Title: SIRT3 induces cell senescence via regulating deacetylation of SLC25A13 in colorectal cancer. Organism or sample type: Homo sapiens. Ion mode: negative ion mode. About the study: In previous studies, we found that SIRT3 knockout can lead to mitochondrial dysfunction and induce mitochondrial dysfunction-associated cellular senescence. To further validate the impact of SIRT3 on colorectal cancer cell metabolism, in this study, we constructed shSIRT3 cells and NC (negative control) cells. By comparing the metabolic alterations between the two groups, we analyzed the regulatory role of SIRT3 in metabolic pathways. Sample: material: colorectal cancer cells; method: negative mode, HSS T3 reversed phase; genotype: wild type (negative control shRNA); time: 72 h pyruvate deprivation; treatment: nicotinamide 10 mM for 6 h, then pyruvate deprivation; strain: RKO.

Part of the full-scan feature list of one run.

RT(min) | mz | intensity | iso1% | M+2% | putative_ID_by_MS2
0.09 | 214.878 | 2.8e6 | - | - |
0.14 | 241.898 | 4.1e6 | - | - |
0.19 | 88.986 | 1.6e7 | - | - |
0.19 | 231.930 | 2.5e6 | - | - |
0.21 | 243.898 | 2.8e6 | - | - |
0.38 | 89.023 | 2.0e7 | - | - |
0.51 | 207.930 | 7.2e6 | 3 | - |
0.52 | 235.925 | 9.1e6 | 4 | - |
0.62 | 89.023 | 2.0e7 | - | - |
0.64 | 209.947 | 3.1e6 | - | - |
0.66 | 158.977 | 3.2e7 | 2 | 14 |
0.66 | 272.958 | 1.5e7 | 27 | 27 |
0.66 | 289.948 | 4.1e6 | - | - |
0.66 | 159.977 | 3.8e6 | 16 | - |
0.66 | 175.967 | 3.7e6 | 11 | 16 |
0.66 | 275.905 | 3.4e6 | - | - |
0.67 | 130.982 | 3.6e6 | 13 | 14 |
0.67 | 386.938 | 3.3e6 | - | - |
0.69 | 226.964 | 1.2e7 | 10 | 14 |
0.71 | 566.901 | 3.7e6 | 23 | - |
0.71 | 634.888 | 3.0e6 | 27 | 18 |
0.71 | 129.974 | 2.7e6 | - | - |
0.71 | 702.875 | 2.5e6 | 21 | - |
0.72 | 314.931 | 3.1e6 | - | - |
0.72 | 246.943 | 2.7e6 | - | - |
0.75 | 316.946 | 1.2e8 | 6 | - |
0.75 | 248.959 | 9.5e7 | 4 | 2 |
0.75 | 384.934 | 9.5e7 | 7 | - |
0.75 | 452.921 | 8.9e7 | - | - |
0.75 | 520.908 | 7.7e7 | - | - |
0.75 | 588.895 | 6.6e7 | - | - |
0.75 | 656.882 | 4.4e7 | - | - |
0.75 | 180.971 | 4.3e7 | 4 | - |
0.75 | 724.870 | 3.8e7 | 13 | 4 |
0.75 | 792.857 | 2.6e7 | 15 | 4 |
0.75 | 860.844 | 1.7e7 | 16 | 5 |
0.75 | 758.863 | 1.3e7 | 13 | - |
0.75 | 468.895 | 1.1e7 | 7 | - |
0.75 | 928.831 | 1.1e7 | 18 | - |
0.75 | 536.882 | 1.1e7 | - | - |
0.75 | 400.907 | 8.0e6 | - | - |
0.75 | 996.818 | 7.4e6 | - | - |
0.75 | 332.920 | 6.3e6 | 6 | - |
0.75 | 834.837 | 5.6e6 | - | - |
0.75 | 698.863 | 5.3e6 | - | - |
0.75 | 808.831 | 5.1e6 | 17 | - |
0.75 | 759.364 | 4.0e6 | - | - |
0.75 | 725.371 | 3.8e6 | 127 | - |
0.75 | 876.818 | 3.6e6 | - | - |
0.75 | 87.007 | 3.4e6 | - | - |
0.75 | 264.933 | 2.9e6 | - | - |
0.75 | 1038.798 | 2.5e6 | - | - |
0.75 | 929.333 | 2.2e6 | 94 | - |
0.76 | 112.984 | 1.7e8 | 2 | 1 |
0.78 | 164.955 | 7.0e7 | - | - |
0.78 | 102.955 | 4.9e6 | - | - |
0.80 | 244.896 | 1.1e7 | - | - |
0.80 | 222.914 | 1.1e7 | - | - |
0.80 | 274.886 | 7.1e6 | - | - |
0.80 | 290.902 | 4.8e6 | - | - |
0.80 | 342.873 | 4.3e6 | - | - |
0.80 | 246.893 | 3.8e6 | - | - |
0.80 | 224.911 | 3.2e6 | - | - |
0.80 | 276.883 | 2.8e6 | - | - |
0.81 | 104.952 | 1.9e7 | - | - |
0.81 | 170.942 | 5.0e6 | - | - |
0.81 | 292.826 | 4.2e6 | - | - |
0.81 | 238.930 | 3.8e6 | - | - |
0.81 | 338.831 | 3.0e6 | - | - |
0.82 | 102.955 | 5.5e7 | - | - |
0.82 | 278.828 | 2.9e7 | - | - |
0.82 | 96.920 | 2.2e7 | - | - |
0.82 | 276.831 | 2.2e7 | - | - |
0.82 | 150.885 | 1.8e7 | - | - |
0.82 | 280.826 | 1.4e7 | - | - |
0.82 | 288.857 | 1.3e7 | - | - |
0.82 | 218.873 | 1.3e7 | - | - |
0.82 | 286.860 | 1.3e7 | - | - |
0.82 | 220.870 | 1.3e7 | - | - |
0.82 | 160.914 | 9.7e6 | - | - |
0.82 | 228.901 | 8.7e6 | - | - |
0.82 | 346.816 | 8.5e6 | - | - |
0.82 | 338.784 | 7.1e6 | - | - |
0.82 | 162.911 | 6.4e6 | - | - |
0.82 | 344.819 | 6.2e6 | - | - |
0.82 | 230.899 | 5.8e6 | - | - |
0.82 | 352.782 | 4.5e6 | - | - |
0.82 | 290.854 | 4.0e6 | - | - |
0.82 | 404.774 | 4.0e6 | - | - |
0.82 | 294.802 | 3.8e6 | - | - |
0.82 | 462.733 | 3.8e6 | - | - |
0.82 | 348.813 | 3.7e6 | - | - |
0.82 | 282.823 | 3.0e6 | - | - |
0.82 | 292.805 | 3.0e6 | - | - |
0.82 | 354.847 | 3.0e6 | - | - |
0.82 | 464.729 | 3.0e6 | - | - |
0.82 | 568.620 | 2.9e6 | - | - |
0.82 | 356.845 | 2.9e6 | - | - |
0.82 | 406.771 | 2.9e6 | - | - |
0.82 | 352.761 | 2.7e6 | - | - |
0.82 | 402.777 | 2.6e6 | - | - |
0.82 | 522.688 | 2.6e6 | - | - |
0.82 | 510.663 | 2.6e6 | - | - |
0.82 | 110.897 | 2.4e6 | - | - |
0.82 | 472.761 | 2.4e6 | - | - |
0.82 | 512.659 | 2.4e6 | - | - |
0.82 | 572.615 | 2.2e6 | - | - |
0.82 | 460.736 | 2.2e6 | - | - |
0.84 | 336.787 | 1.1e7 | - | - |
0.84 | 124.005 | 9.1e6 | - | - |
0.84 | 334.790 | 7.5e6 | - | - |
0.84 | 452.704 | 4.8e6 | - | - |
0.84 | 394.745 | 4.6e6 | - | - |
0.84 | 222.867 | 4.6e6 | - | - |
0.84 | 104.033 | 4.4e6 | - | - |
0.84 | 396.742 | 4.1e6 | - | - |
0.84 | 454.701 | 4.0e6 | - | - |
0.84 | 350.785 | 3.9e6 | - | - |
0.84 | 225.060 | 3.5e6 | - | - |
0.84 | 570.618 | 3.4e6 | - | - |
0.84 | 172.021 | 2.7e6 | - | - |
0.84 | 392.750 | 2.7e6 | - | - |
0.84 | 412.737 | 2.5e6 | - | - |
0.84 | 354.778 | 2.4e6 | - | - |
0.84 | 161.992 | 2.3e6 | - | - |
0.84 | 456.698 | 2.2e6 | - | - |
0.85 | 152.882 | 2.2e7 | - | - |
0.85 | 154.060 | 1.7e7 | 6 | - |
0.85 | 284.774 | 5.4e6 | - | - |
0.85 | 286.771 | 4.0e6 | - | - |
0.85 | 468.698 | 3.2e6 | - | - |
0.85 | 794.420 | 2.2e6 | - | - |
0.85 | 450.708 | 2.2e6 | - | - |
0.87 | 268.800 | 4.0e7 | - | - |
0.87 | 266.803 | 2.5e7 | - | - |
0.87 | 270.797 | 2.5e7 | - | - |
0.87 | 210.841 | 1.5e7 | - | - |
0.87 | 326.758 | 1.2e7 | - | - |
0.87 | 208.844 | 1.1e7 | - | - |
0.87 | 328.755 | 1.0e7 | - | - |
0.87 | 176.008 | 8.2e6 | - | - |
0.87 | 272.794 | 7.8e6 | - | - |
0.87 | 154.879 | 7.4e6 | - | - |
0.87 | 212.838 | 6.8e6 | - | - |
0.87 | 324.761 | 6.8e6 | - | - |
0.87 | 386.714 | 6.8e6 | - | - |
0.87 | 502.631 | 6.0e6 | - | - |
0.87 | 444.672 | 5.7e6 | - | - |
0.87 | 384.717 | 5.7e6 | - | - |
0.87 | 560.589 | 5.3e6 | - | - |
0.87 | 500.633 | 5.1e6 | - | - |
0.87 | 442.675 | 5.0e6 | - | - |
0.87 | 330.752 | 4.9e6 | - | - |
0.87 | 562.585 | 4.8e6 | - | - |
0.87 | 504.628 | 4.5e6 | - | - |
0.87 | 410.740 | 4.0e6 | - | - |
0.87 | 558.592 | 3.9e6 | - | - |
0.87 | 446.669 | 3.8e6 | - | - |
0.87 | 282.777 | 3.5e6 | - | - |
0.87 | 108.900 | 3.5e6 | - | - |
0.87 | 388.711 | 3.5e6 | - | - |
0.87 | 564.583 | 3.2e6 | - | - |
0.87 | 470.695 | 3.1e6 | - | - |
0.87 | 528.654 | 2.9e6 | - | - |
0.87 | 578.560 | 2.8e6 | - | - |
0.87 | 576.563 | 2.6e6 | - | - |
0.87 | 382.720 | 2.5e6 | - | - |
0.87 | 526.657 | 2.5e6 | 29 | - |
0.87 | 342.732 | 2.3e6 | - | - |
0.87 | 402.688 | 2.2e6 | - | - |
0.88 | 154.926 | 4.0e7 | - | - |
0.88 | 78.957 | 3.6e7 | - | - |
0.88 | 118.049 | 2.6e7 | 4 | - |
0.88 | 388.758 | 8.0e6 | - | - |
0.88 | 132.028 | 7.5e6 | - | - |
0.88 | 128.033 | 6.0e6 | - | - |
0.88 | 386.761 | 5.1e6 | - | - |
0.88 | 390.755 | 4.9e6 | - | - |
0.88 | 173.103 | 4.2e6 | - | - |
0.88 | 145.060 | 3.5e6 | - | - |
0.88 | 131.044 | 3.2e6 | - | - |
0.88 | 178.005 | 2.7e6 | - | - |
0.88 | 504.675 | 2.3e6 | - | - |
0.89 | 215.031 | 1.7e8 | 6 | 33 |
0.89 | 146.044 | 8.2e7 | 5 | - |
0.89 | 195.049 | 1.7e7 | - | - |
0.89 | 204.003 | 1.3e7 | - | - |
0.89 | 292.071 | 1.1e7 | 8 | 34 |
0.89 | 187.036 | 1.0e7 | - | - |
0.89 | 330.800 | 1.0e7 | - | - |
0.89 | 134.941 | 9.1e6 | - | - |
0.89 | 328.803 | 8.9e6 | - | - |
0.89 | 225.985 | 7.9e6 | - | - |
0.89 | 102.054 | 6.3e6 | - | - |
0.89 | 214.047 | 6.1e6 | - | - |
0.89 | 275.053 | 5.8e6 | - | - |
0.89 | 242.079 | 5.8e6 | - | - |
0.89 | 332.797 | 5.8e6 | - | - |
0.89 | 217.047 | 4.6e6 | - | - |
0.89 | 206.000 | 4.0e6 | - | - |
0.89 | 197.969 | 3.1e6 | - | - |
0.89 | 165.039 | 3.0e6 | - | - |
0.89 | 283.944 | 2.9e6 | - | - |
0.89 | 285.941 | 2.6e6 | - | - |
0.89 | 227.982 | 2.5e6 | - | - |
0.89 | 350.029 | 2.3e6 | - | - |
0.89 | 346.774 | 2.2e6 | - | - |
0.91 | 92.926 | 1.1e8 | - | - |
0.91 | 245.042 | 2.9e7 | 6 | 28 |
0.91 | 135.028 | 2.8e7 | 4 | - |
0.91 | 212.885 | 2.0e7 | - | - |
0.91 | 272.841 | 1.3e7 | - | - |
0.91 | 270.844 | 1.3e7 | - | - |
0.91 | 266.004 | 6.1e6 | - | - |
0.91 | 152.994 | 5.0e6 | - | - |
0.91 | 274.839 | 4.0e6 | - | - |
0.91 | 250.859 | 4.0e6 | - | - |
0.91 | 140.010 | 4.0e6 | - | - |
0.91 | 354.071 | 3.6e6 | - | - |
0.91 | 189.033 | 3.4e6 | - | - |
0.91 | 313.043 | 3.2e6 | - | - |
0.91 | 448.761 | 2.6e6 | - | - |
0.91 | 216.879 | 2.4e6 | - | - |
0.91 | 345.944 | 2.3e6 | - | - |
0.92 | 154.926 | 6.0e7 | - | - |
0.92 | 156.923 | 2.0e7 | - | - |
0.92 | 274.886 | 1.8e7 | - | - |
0.92 | 332.844 | 9.9e6 | - | - |
0.92 | 229.010 | 6.9e6 | - | - |
0.92 | 334.841 | 6.5e6 | - | - |
0.92 | 390.803 | 6.0e6 | - | - |
0.92 | 276.883 | 5.9e6 | - | - |
0.92 | 300.048 | 5.1e6 | - | - |
0.92 | 392.800 | 5.1e6 | - | - |
0.92 | 248.862 | 4.3e6 | - | - |
0.92 | 136.916 | 3.4e6 | - | - |
0.92 | 289.032 | 3.2e6 | - | - |
0.92 | 450.758 | 3.1e6 | - | - |
0.93 | 96.968 | 1.2e8 | - | - |
0.93 | 78.957 | 6.3e7 | - | - |
0.93 | 132.944 | 3.3e7 | - | - |
0.93 | 216.927 | 2.4e7 | - | - |
0.93 | 194.945 | 1.4e7 | - | - |
0.93 | 259.021 | 1.2e7 | 7 | - |
0.93 | 336.886 | 9.6e6 | - | - |
0.93 | 394.844 | 6.8e6 | - | - |
0.93 | 176.934 | 6.8e6 | - | - |
0.93 | 166.973 | 6.6e6 | - | - |
0.93 | 314.904 | 6.2e6 | - | - |
0.93 | 198.916 | 4.2e6 | - | - |
0.93 | 252.904 | 3.6e6 | - | - |
0.93 | 452.803 | 3.3e6 | - | - |
0.93 | 456.844 | 3.0e6 | - | - |
0.93 | 316.980 | 2.9e6 | - | - |
0.93 | 333.058 | 2.7e6 | - | - |
0.93 | 396.841 | 2.3e6 | - | - |
0.95 | 256.058 | 2.9e8 | 8 | 32 |
0.95 | 283.077 | 5.5e6 | - | - |
0.95 | 88.986 | 2.7e6 | - | - |
0.95 | 171.005 | 2.5e6 | - | - |
0.96 | 308.097 | 6.1e7 | 13 | - |
0.96 | 185.021 | 2.1e7 | 7 | 31 |
0.96 | 366.056 | 9.8e6 | - | - |
0.96 | 428.056 | 5.1e6 | - | - |
0.96 | 344.074 | 4.2e6 | - | - |
0.96 | 406.074 | 3.4e6 | - | - |
0.96 | 368.052 | 3.2e6 | - | - |
0.96 | 424.014 | 2.7e6 | - | - |
0.96 | 304.043 | 2.5e6 | - | - |
0.96 | 250.092 | 2.5e6 | - | - |
0.96 | 486.014 | 2.3e6 | - | - |
0.96 | 234.014 | 2.3e6 | - | - |
0.96 | 82.952 | 2.2e6 | - | - |
0.98 | 176.055 | 3.3e7 | 7 | - |
0.98 | 158.044 | 9.4e6 | - | - |
0.98 | 445.051 | 8.8e6 | - | - |
0.98 | 318.058 | 8.2e6 | 9 | - |
0.98 | 149.044 | 4.5e6 | - | - |
0.98 | 377.084 | 4.0e6 | - | - |
0.98 | 233.076 | 3.8e6 | - | - |
0.98 | 429.057 | 3.0e6 | - | - |
0.98 | 190.070 | 3.0e6 | - | - |
0.99 | 133.012 | 9.3e7 | 4 | 1 |
0.99 | 105.017 | 2.4e7 | - | - |
0.99 | 726.030 | 1.7e7 | 21 | - |
0.99 | 211.000 | 1.4e7 | - | - |
0.99 | 88.038 | 1.3e7 | - | - |
0.99 | 89.023 | 1.1e7 | - | - |
0.99 | 166.037 | 1.1e7 | - | - |
0.99 | 686.012 | 1.1e7 | 23 | 33 |
0.99 | 243.061 | 8.8e6 | - | - |
0.99 | 633.124 | 6.8e6 | - | - |
0.99 | 380.986 | 6.4e6 | - | - |
0.99 | 203.066 | 5.6e6 | - | - |
0.99 | 168.034 | 3.6e6 | - | - |
0.99 | 164.834 | 3.4e6 | - | - |
0.99 | 442.985 | 3.3e6 | - | - |
0.99 | 111.018 | 2.5e6 | - | - |
1.01 | 160.840 | 8.8e6 | - | - |
1.01 | 748.012 | 8.3e6 | - | - |
1.01 | 115.002 | 6.1e6 | - | - |
1.01 | 743.970 | 2.2e6 | - | - |
1.02 | 162.837 | 8.5e6 | - | - |
1.02 | 252.972 | 2.9e6 | - | - |
1.02 | 190.971 | 2.8e6 | - | - |
1.03 | 92.926 | 5.4e7 | - | - |
1.03 | 78.957 | 4.2e7 | - | - |
1.03 | 94.923 | 3.8e7 | - | - |
1.03 | 154.926 | 3.7e7 | - | - |
1.03 | 199.036 | 8.6e6 | 5 | - |
1.03 | 212.885 | 8.5e6 | - | - |
1.03 | 214.882 | 5.6e6 | - | - |
1.03 | 134.893 | 2.3e6 | - | - |
1.05 | 270.844 | 5.2e6 | - | - |
1.05 | 336.886 | 4.9e6 | - | - |
1.05 | 272.841 | 4.7e6 | - | - |
1.05 | 276.883 | 2.9e6 | - | - |
1.05 | 80.973 | 2.2e6 | - | - |
1.06 | 274.886 | 9.6e6 | - | - |
1.06 | 314.904 | 4.4e6 | - | - |
1.06 | 198.916 | 2.7e6 | - | - |
1.08 | 252.904 | 2.5e6 | - | - |
1.09 | 184.984 | 1.6e7 | 3 | 2 |
1.09 | 304.943 | 2.3e6 | - | - |
1.11 | 96.968 | 1.0e8 | - | - |
1.11 | 206.966 | 2.9e6 | - | - |
1.12 | 201.800 | 6.5e6 | - | - |
1.14 | 134.941 | 4.8e6 | - | - |
1.15 | 197.806 | 5.7e7 | 3 | 51 |
1.15 | 195.809 | 4.5e7 | 2 | - |
1.15 | 193.814 | 2.9e6 | - | - |
1.36 | 133.012 | 1.6e7 | - | - |
1.37 | 78.957 | 1.0e7 | - | - |
1.37 | 205.838 | 2.9e6 | - | - |
1.37 | 207.835 | 2.6e6 | - | - |
1.37 | 102.955 | 2.3e6 | - | - |
1.39 | 322.043 | 5.6e6 | 11 | - |
1.40 | 89.023 | 6.5e7 | - | - |
1.42 | 211.000 | 5.8e6 | 6 | - |
1.45 | 112.984 | 1.1e8 | 2 | - |
1.45 | 90.026 | 4.2e6 | - | - |
1.45 | 96.958 | 3.0e6 | - | - |
1.47 | 146.044 | 1.3e7 | 6 | - |
1.47 | 146.981 | 7.4e6 | - | - |
1.47 | 308.977 | 2.3e6 | 8 | - |
1.47 | 204.003 | 2.2e6 | 7 | 34 |
1.48 | 338.987 | 5.8e6 | - | - | C6H13O12P2-
1.50 | 148.978 | 2.4e6 | - | - |
1.53 | 213.888 | 3.8e6 | - | - |
1.53 | 208.982 | 2.8e6 | - | - |
1.55 | 89.022 | 2.1e8 | 0 | - |
1.55 | 146.981 | 7.3e6 | 4 | - |
1.55 | 215.885 | 2.5e6 | - | - |
1.59 | 148.042 | 2.9e6 | - | - |
1.61 | 88.986 | 1.4e7 | - | - |
1.64 | 201.036 | 1.2e7 | - | - |
1.66 | 111.018 | 2.6e7 | - | - |
1.66 | 231.966 | 3.2e6 | - | - |
1.66 | 89.025 | 2.6e6 | 12 | 84 |
1.67 | 199.036 | 6.6e6 | 7 | - |
1.69 | 89.022 | 3.2e8 | 3 | 1 |
1.69 | 112.984 | 3.7e7 | - | - |
1.69 | 157.010 | 5.1e6 | - | - |
1.69 | 184.071 | 4.6e6 | 7 | - |
1.69 | 148.042 | 4.1e6 | - | - |
1.69 | 96.958 | 3.7e6 | - | - |
1.70 | 96.968 | 1.1e7 | - | - |
1.70 | 186.017 | 7.1e6 | 7 | 36 |
1.70 | 87.007 | 5.6e6 | - | - |
1.70 | 240.072 | 5.5e6 | 11 | - |
1.72 | 150.040 | 4.9e7 | 5 | - |
1.73 | 191.018 | 8.4e6 | - | - |
1.73 | 133.014 | 2.4e6 | - | - |
1.78 | 148.042 | 8.5e6 | 6 | - |
1.80 | 146.044 | 2.7e6 | 7 | - |
1.80 | 380.986 | 2.4e6 | 13 | 33 |
1.81 | 111.018 | 4.9e7 | 5 | - |
1.81 | 324.031 | 6.3e6 | - | - |
1.81 | 281.053 | 2.8e6 | 11 | 36 |
1.83 | 96.958 | 3.9e6 | - | - |
1.85 | 89.023 | 7.1e7 | - | - |
1.86 | 323.027 | 6.7e7 | - | - |
1.86 | 96.968 | 8.2e6 | - | - |
1.86 | 391.014 | 2.5e6 | 11 | - |
1.96 | 128.033 | 3.3e7 | - | - |
1.96 | 243.061 | 2.0e7 | 11 | 2 | Pseudouridine, C9H12N2O6 [M-H]-
1.98 | 197.806 | 1.4e7 | - | - |
1.98 | 96.958 | 3.8e6 | - | - |
2.07 | 128.033 | 3.7e7 | - | - |
2.07 | 306.075 | 2.4e7 | 11 | 1 |
2.07 | 328.057 | 3.3e6 | 10 | 5 |
2.11 | 199.803 | 6.9e6 | - | - |
2.11 | 231.061 | 2.5e6 | 11 | - |
2.14 | 195.809 | 1.1e7 | 3 | - |
2.14 | 96.958 | 3.3e6 | - | - |
2.15 | 205.838 | 2.3e6 | - | - |
2.15 | 207.835 | 2.2e6 | - | - |
2.24 | 96.968 | 6.0e6 | - | - |
2.32 | 346.054 | 3.2e7 | 10 | 2 |
2.32 | 96.958 | 2.8e6 | - | - |
